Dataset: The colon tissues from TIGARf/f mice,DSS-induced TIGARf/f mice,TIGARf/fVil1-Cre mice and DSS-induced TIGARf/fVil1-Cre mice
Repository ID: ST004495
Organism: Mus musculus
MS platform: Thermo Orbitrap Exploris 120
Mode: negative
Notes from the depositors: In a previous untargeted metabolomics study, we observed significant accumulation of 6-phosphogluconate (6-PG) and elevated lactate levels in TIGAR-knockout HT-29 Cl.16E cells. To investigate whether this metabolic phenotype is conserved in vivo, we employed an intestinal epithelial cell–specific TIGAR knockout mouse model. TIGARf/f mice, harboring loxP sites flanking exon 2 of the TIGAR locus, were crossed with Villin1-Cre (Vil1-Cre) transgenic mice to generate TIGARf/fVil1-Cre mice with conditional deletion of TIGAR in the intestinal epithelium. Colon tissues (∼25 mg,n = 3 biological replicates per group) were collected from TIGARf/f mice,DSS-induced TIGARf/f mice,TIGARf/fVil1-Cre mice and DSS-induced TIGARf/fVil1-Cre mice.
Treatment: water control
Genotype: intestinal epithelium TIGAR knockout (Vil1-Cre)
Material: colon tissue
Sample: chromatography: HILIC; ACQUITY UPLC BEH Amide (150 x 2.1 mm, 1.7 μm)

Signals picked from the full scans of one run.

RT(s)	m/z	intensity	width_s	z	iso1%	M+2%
84	427.197	3.7e5	3	-	-	-
84	855.506	2.7e5	1	1	48	-
84	759.518	2.3e5	1	1	44	-
84	358.163	2.1e5	2	-	-	-
84	394.127	2.1e5	2	-	-	-
84	410.114	1.8e5	1	-	-	-
84	329.153	1.7e5	1	-	-	-
84	473.156	1.5e5	2	-	-	-
84	353.131	1.5e5	2	-	-	-
84	409.116	1.3e5	2	-	-	-
84	274.083	5.6e5	1	-	-	-
84	539.185	5.2e5	2	1	25	-
84	785.530	2.8e5	1	-	-	-
84	116.035	2.6e5	1	-	-	-
84	460.156	2.5e5	2	-	-	-
84	621.188	2.3e5	2	-	-	-
84	977.213	2.2e5	1	-	-	-
84	72.993	1.9e5	3	-	-	-
84	109.041	1.9e5	1	-	-	-
84	555.159	1.9e5	1	-	-	-
84	419.256	1.7e5	1	-	-	-
84	129.019	1.6e5	1	-	-	-
84	542.160	1.6e5	1	-	-	-
84	533.168	1.5e5	2	-	-	-
84	463.131	1.4e5	2	-	-	-
85	305.023	8.8e5	6	1	10	-
85	387.026	5.9e5	5	-	-	-
85	256.029	4.6e5	3	-	-	-
85	117.019	2.8e5	1	-	-	-
85	551.032	1.6e5	1	-	-	-
85	427.321	1.5e5	1	-	-	-
85	335.148	1.5e5	7	-	-	-
85	694.320	1.3e5	2	-	-	-
85	223.020	7.5e5	6	-	-	-
85	612.318	6.2e5	2	1	41	-
85	95.025	6.1e5	1	-	-	-
85	469.029	2.5e5	2	-	-	-
85	463.012	2.1e5	4	-	-	-
85	307.998	1.9e5	6	-	-	-
85	403.000	1.5e5	6	-	-	-
85	112.986	5.9e5	16	-	-	-
85	297.134	3.4e5	1	-	-	-
85	259.109	2.4e5	1	-	-	-
85	225.994	2.1e5	41	-	-	-
85	283.028	1.6e5	5	-	-	-
85	189.067	1.5e5	3	-	-	-
86	232.025	4.3e5	7	-	-	-
86	124.002	2.3e5	8	-	-	-
86	119.994	1.5e5	5	-	-	-
86	338.122	1.3e5	2	-	-	-
86	172.958	3.6e5	2	-	-	-
86	116.973	2.7e5	6	-	-	-
86	154.947	2.7e5	2	-	-	-
86	232.925	2.0e5	2	-	-	-
86	276.943	1.9e5	2	-	-	-
86	254.961	1.8e5	2	-	-	-
86	314.928	1.6e5	2	-	-	-
86	336.910	1.4e5	2	-	-	-
86	358.946	1.4e5	3	-	-	-
86	488.236	1.3e5	1	-	-	-
86	180.016	9.6e5	5	-	-	-
86	119.947	4.9e5	7	-	-	-
86	93.021	2.6e5	150	-	-	-
86	185.036	1.8e5	4	-	-	-
87	118.981	2.0e5	3	-	-	-
87	326.051	9.1e5	2	1	13	-
87	229.062	3.0e5	3	-	-	-
87	399.062	1.5e5	3	-	-	-
87	405.079	5.4e5	2	1	22	-
87	299.032	2.6e5	2	-	-	-
87	487.082	2.1e5	2	-	-	-
87	505.135	2.1e5	2	1	37	-
87	242.070	1.6e5	3	-	-	-
87	427.061	1.4e5	3	-	-	-
87	481.065	1.3e5	2	-	-	-
88	598.419	5.7e5	3	1	34	9
88	595.444	2.2e5	3	1	37	-
88	375.290	2.2e5	6	1	26	-
88	225.111	1.5e5	5	-	-	-
88	187.969	2.0e5	3	-	-	-
89	87.009	9.7e5	3	-	-	-
89	239.031	4.9e5	2	-	-	-
89	115.040	4.1e5	5	-	-	-
89	97.029	4.1e5	3	-	-	-
89	133.051	1.4e5	3	-	-	-
89	99.009	1.3e5	3	-	-	-
89	73.030	3.9e5	85	-	-	-
89	785.172	2.3e5	12	1	51	-
90	137.024	1.8e5	4	-	-	-
90	175.051	5.1e5	3	1	11	-
90	247.892	9.4e5	5	-	-	-
90	243.883	1.4e5	5	-	-	-
91	197.906	3.2e5	5	-	-	-
91	152.911	3.0e5	3	-	-	-
91	603.802	2.1e5	3	-	-	-
91	842.760	1.3e5	3	-	-	-
91	401.898	7.4e5	4	-	-	-
91	486.876	4.9e5	3	-	-	-
91	316.921	4.1e5	4	-	-	-
91	587.828	4.0e5	4	-	-	-
91	417.872	3.8e5	4	-	-	-
91	249.892	3.2e5	5	-	-	-
91	222.874	2.3e5	4	-	-	-
91	240.902	2.0e5	4	-	-	-
91	518.824	2.0e5	4	-	-	-
91	199.902	1.5e5	4	-	-	-
91	773.756	1.5e5	3	-	-	-
91	243.916	1.4e5	5	-	-	-
91	231.944	1.1e6	5	-	-	-
91	502.850	4.3e5	4	-	-	-
91	571.854	3.7e5	4	-	-	-
91	672.806	2.9e5	3	-	-	-
91	656.832	2.1e5	3	-	-	-
91	224.871	2.0e5	3	-	-	-
91	688.779	1.9e5	3	-	-	-
91	757.783	1.9e5	4	-	-	-
91	162.940	1.6e5	6	-	-	-
92	161.914	2.8e5	3	-	-	-
92	745.502	3.0e5	14	-	-	-
92	193.037	7.6e5	4	1	9	-
92	151.026	2.9e5	4	-	-	-
92	134.895	2.3e5	3	-	-	-
92	156.963	2.2e5	3	-	-	-
93	204.981	5.3e5	6	-	-	-
93	455.316	1.4e5	6	-	-	-
93	348.275	9.4e5	5	1	21	-
94	231.041	4.1e5	20	-	-	-
94	205.062	3.1e5	4	-	-	-
94	129.092	1.8e5	4	-	-	-
94	433.345	2.4e5	4	1	25	-
94	435.359	1.3e5	47	1	30	-
95	285.207	2.0e5	8	-	-	-
95	289.083	3.6e5	4	1	22	-
95	171.012	4.6e5	3	-	-	-
96	80.965	2.6e5	4	-	-	-
96	153.982	5.7e5	4	-	-	-
97	297.134	6.8e5	5	1	13	-
97	199.000	1.5e5	4	-	-	-
97	255.124	1.8e5	8	-	-	-
97	283.119	3.5e5	16	-	-	-
97	228.045	1.7e5	3	-	-	-
97	353.230	1.4e5	5	-	-	-
98	85.004	1.0e6	2	-	-	-
98	747.518	7.9e5	15	1	44	-
98	269.131	2.0e5	2	-	-	-
98	271.228	7.0e5	6	1	17	-
98	206.011	2.6e5	6	-	-	-
98	187.051	2.4e5	11	-	-	-
99	211.036	9.0e5	5	-	-	-
99	255.052	1.6e5	4	-	-	-
99	87.009	5.4e5	2	-	-	-
99	204.078	3.0e5	11	-	-	-
99	185.036	2.3e5	15	-	-	-
99	431.107	1.6e5	4	-	-	-
100	246.041	2.2e5	7	-	-	-
100	221.155	1.1e6	2	1	14	-
100	87.009	5.7e5	6	-	-	-
100	378.153	5.5e5	2	1	22	-
100	457.182	3.1e5	2	1	27	-
100	188.035	2.6e5	20	-	-	-
100	220.147	1.9e5	2	-	-	-
100	336.084	8.1e5	7	-	-	-
100	351.133	1.4e5	3	-	-	-
100	390.000	1.4e5	32	-	-	-
101	453.301	3.9e5	6	1	36	-
101	205.062	2.5e5	10	-	-	-
101	354.094	1.6e5	5	-	-	-
101	323.076	1.5e5	3	-	-	-
101	337.088	1.4e5	6	-	-	-
101	455.105	1.3e5	4	-	-	-
101	373.101	5.0e5	5	1	16	-
101	351.217	3.8e5	3	1	18	-
101	376.076	3.4e5	5	-	-	-
101	241.181	2.4e5	9	1	20	-
102	333.207	2.6e5	4	1	19	-
102	349.057	1.5e5	4	-	-	-
102	290.091	1.3e5	5	-	-	-
102	299.259	2.1e5	3	-	-	-
102	121.944	1.7e5	41	-	-	-
103	229.062	3.6e5	7	-	-	-
103	407.256	2.4e5	7	-	-	-
103	236.992	1.6e5	34	-	-	-
104	239.165	2.9e5	5	-	-	-
104	201.943	6.8e5	60	-	-	-
104	115.076	5.7e5	2	-	-	-
104	197.080	2.0e5	1	-	-	-
106	185.118	1.9e5	3	-	-	-
106	351.232	1.4e5	47	-	-	-
107	271.228	4.3e5	2	1	23	-
107	351.217	3.0e5	2	-	-	-
107	263.023	1.7e5	5	-	-	-
107	228.078	2.2e5	9	-	-	-
107	333.207	2.1e5	2	-	-	-
108	216.051	2.3e5	3	-	-	-
108	595.136	1.3e5	9	-	-	-
109	85.004	1.0e6	2	-	-	-
109	305.078	8.4e5	11	1	16	-
109	101.061	3.6e5	3	-	-	-
109	517.286	1.6e5	7	-	-	-
110	297.134	3.2e5	3	-	-	-
110	675.133	1.8e5	8	1	40	-
111	414.213	2.5e5	7	-	-	-
111	125.036	1.1e6	1	-	-	-
111	455.316	3.4e5	9	-	-	-
111	209.155	9.1e5	8	1	13	-
111	253.145	7.8e5	8	-	-	-
111	112.986	5.2e5	8	-	-	-
111	335.148	2.3e5	7	-	-	-
111	184.928	1.9e5	5	-	-	-
112	271.940	3.4e5	47	-	-	-
112	157.953	2.2e5	18	-	-	-
112	348.275	3.3e5	3	1	18	-
113	561.313	2.2e5	7	-	-	-
113	233.093	5.4e5	5	1	13	-
113	86.025	9.0e5	9	-	-	-
113	177.092	7.7e5	4	1	12	-
113	259.095	2.5e5	4	-	-	-
113	270.207	2.4e5	2	-	-	-
114	171.103	6.1e5	3	1	10	-
114	160.062	3.6e5	9	-	-	-
114	457.332	3.3e5	2	1	30	-
115	398.981	1.6e5	34	-	-	-
115	409.110	1.5e5	8	-	-	-
115	762.507	1.3e5	25	-	-	-
116	99.009	1.7e5	1	-	-	-
116	125.036	1.1e6	3	1	7	-
117	605.339	2.6e5	7	-	-	-
117	167.979	8.4e5	3	-	-	-
117	112.986	5.8e5	52	-	-	-
118	185.004	1.9e5	4	-	-	-
118	190.036	1.5e5	5	-	-	-
118	147.030	1.0e6	5	-	-	-
118	119.976	8.3e5	1	-	-	-
118	122.976	7.2e5	1	-	-	-
118	85.029	5.7e5	5	-	-	-
118	99.009	4.1e5	3	-	-	-
118	262.971	2.7e5	5	-	-	-
118	345.971	1.3e5	5	-	-	-
118	183.007	4.4e5	5	-	-	-
118	263.968	3.5e5	5	-	-	-
119	122.976	9.5e5	2	-	-	-
120	231.097	6.4e5	14	-	-	-
120	786.507	1.9e5	23	-	-	-
120	245.057	3.4e5	6	-	-	-
121	121.972	6.9e5	1	-	-	-
121	213.150	2.2e5	7	-	-	-
121	71.014	5.6e5	4	-	-	-
121	119.035	1.6e5	4	-	-	-
121	85.004	1.1e6	3	-	-	-
121	101.024	8.2e5	3	-	-	-
121	83.014	3.1e5	3	-	-	-
122	649.365	2.6e5	7	-	-	-
124	316.979	2.0e5	39	-	-	-
125	229.930	2.0e5	46	-	-	-
125	210.931	1.4e5	25	-	-	-
125	119.970	5.2e5	5	-	-	-
125	389.269	4.1e5	7	-	-	-
125	85.004	1.1e6	7	-	-	-
125	215.165	2.1e5	7	-	-	-
126	374.908	1.6e5	10	-	-	-
126	111.009	5.0e5	1	-	-	-
126	99.009	1.1e6	2	-	-	-
126	159.064	1.6e5	10	-	-	-
126	390.273	1.4e5	5	-	-	-
126	241.922	1.3e5	6	-	-	-
127	101.024	9.1e5	2	1	7	-
127	89.024	7.8e5	2	-	-	-
127	119.971	6.1e5	5	-	-	-
127	71.014	5.1e5	2	-	-	-
127	561.313	1.5e5	4	-	-	-
127	183.007	6.5e5	4	-	-	-
127	85.029	6.5e5	3	-	-	-
127	345.971	1.5e5	3	-	-	-
127	284.953	1.4e5	3	-	-	-
127	111.009	8.6e5	2	-	-	-
127	263.968	8.0e5	3	-	-	-
127	121.980	5.3e5	5	-	-	-
127	262.971	4.7e5	3	-	-	-
127	83.014	3.5e5	3	-	-	-
127	119.035	3.0e5	3	-	-	-
127	268.964	2.4e5	3	-	-	-
127	163.840	2.0e5	46	-	-	-
127	175.018	1.6e5	7	-	-	-
127	246.953	1.3e5	3	-	-	-
128	75.009	7.5e5	3	-	-	-
128	231.064	4.1e5	3	-	-	-
128	117.019	2.8e5	3	-	-	-
128	264.966	1.8e5	3	-	-	-
128	185.004	2.6e5	3	-	-	-
128	165.837	2.2e5	19	-	-	-
128	289.931	2.0e5	13	-	-	-
128	693.391	1.7e5	8	1	49	-
128	229.020	1.5e5	3	-	-	-
128	200.047	1.3e5	4	-	-	-
128	119.981	7.5e5	7	-	-	-
128	221.082	5.8e5	7	-	-	-
128	158.912	3.2e5	82	-	-	-
128	161.036	2.2e5	5	-	-	-
128	280.033	1.3e5	7	-	-	-
128	341.104	1.3e5	16	-	-	-
129	155.061	1.4e5	9	-	-	-
129	201.979	3.6e5	11	-	-	-
129	240.902	1.3e5	12	-	-	-
130	144.046	7.1e5	15	-	-	-
130	356.103	4.7e5	3	-	-	-
130	160.911	3.0e5	82	-	-	-
130	112.023	1.1e6	1	-	-	-
130	277.965	4.0e5	11	-	-	-
130	266.916	2.9e5	10	-	-	-
130	264.937	1.6e5	7	-	-	-
130	257.078	1.4e5	6	-	-	-
130	222.874	3.3e5	27	-	-	-
130	301.887	3.2e5	11	-	-	-
130	199.988	2.0e5	18	-	-	-
130	303.883	1.8e5	11	-	-	-
130	405.906	1.5e5	6	-	-	-
130	432.896	2.6e5	10	-	-	-
130	111.015	2.3e5	1	-	-	-
130	347.918	1.6e5	6	-	-	-
130	220.928	1.3e5	10	-	-	-
131	112.017	3.3e5	2	-	-	-
131	81.953	2.1e5	10	-	-	-
131	490.884	1.9e5	9	-	-	-
131	120.975	7.4e5	11	-	-	-
131	89.966	4.2e5	11	-	-	-
131	203.087	3.6e5	11	-	-	-
131	283.914	3.0e5	10	-	-	-
131	177.935	2.4e5	11	-	-	-
131	268.911	1.4e5	6	-	-	-
131	85.004	1.1e6	4	-	-	-
132	253.985	8.8e5	5	-	-	-
132	120.973	3.9e5	10	-	-	-
132	249.892	3.8e5	14	-	-	-
132	292.976	3.1e5	5	-	-	-
132	219.875	2.2e5	30	-	-	-
132	359.968	1.5e5	10	-	-	-
132	197.906	4.3e5	15	-	-	-
132	339.985	2.7e5	4	-	-	-
132	152.911	2.1e5	15	-	-	-
132	280.940	1.9e5	10	-	-	-
132	199.902	1.9e5	9	-	-	-
132	292.931	1.6e5	5	-	-	-
132	605.339	1.6e5	4	-	-	-
132	224.871	3.2e5	26	-	-	-
132	270.964	2.8e5	5	-	-	-
132	144.866	2.7e5	53	-	-	-
132	294.973	2.0e5	5	-	-	-
132	275.026	1.5e5	5	-	-	-
132	226.869	1.5e5	26	-	-	-
132	278.967	1.3e5	4	-	-	-
132	171.885	6.6e5	34	-	-	-
132	217.878	5.7e5	29	-	-	-
132	227.959	3.2e5	5	-	-	-
132	351.012	2.8e5	5	-	-	-
132	253.032	2.7e5	5	-	-	-
132	288.977	2.6e5	5	-	-	-
132	289.957	1.8e5	5	-	-	-
132	360.970	1.5e5	4	-	-	-
133	226.961	5.4e5	5	-	-	-
133	261.003	2.6e5	4	-	-	-
133	192.856	2.3e5	28	-	-	-
133	271.984	1.8e5	5	-	-	-
133	290.954	1.5e5	4	-	-	-
133	170.976	1.4e5	4	-	-	-
133	287.980	6.3e5	5	-	-	-
133	361.968	2.1e5	4	-	-	-
133	228.956	2.0e5	4	-	-	-
133	338.987	1.4e5	4	-	-	-
133	195.998	1.1e6	5	-	-	-
133	286.982	6.2e5	5	-	-	-
133	112.017	4.3e5	4	-	-	-
133	168.979	3.1e5	5	-	-	-
133	308.964	3.0e5	5	-	-	-
133	173.882	2.2e5	28	-	-	-
133	239.060	1.4e5	67	-	-	-
133	296.971	1.4e5	5	-	-	-
133	390.967	1.3e5	5	-	-	-
133	310.959	1.3e5	4	-	-	-
133	309.962	4.8e5	5	-	-	-
133	246.895	3.4e5	14	-	-	-
133	300.949	2.3e5	4	-	-	-
133	275.960	2.0e5	5	-	-	-
133	269.967	1.3e5	5	-	-	-
136	240.925	2.4e5	49	-	-	-
136	149.061	5.9e5	8	-	-	-
136	231.064	2.3e5	8	-	-	-
136	304.094	8.2e5	33	-	-	-
136	72.993	7.1e5	1	-	-	-
137	356.103	4.3e5	4	1	17	-
137	332.059	1.4e5	4	-	-	-
137	239.946	1.3e5	16	-	-	-
137	129.056	8.0e5	13	-	-	-
137	649.365	2.1e5	3	1	39	-
138	389.269	2.3e5	9	-	-	-
138	247.072	1.8e5	10	-	-	-
138	305.097	1.3e5	35	-	-	-
139	747.518	3.1e5	5	1	50	-
141	219.917	1.7e5	10	-	-	-
141	204.053	1.3e5	9	-	-	-
141	100.004	1.1e6	12	-	-	-
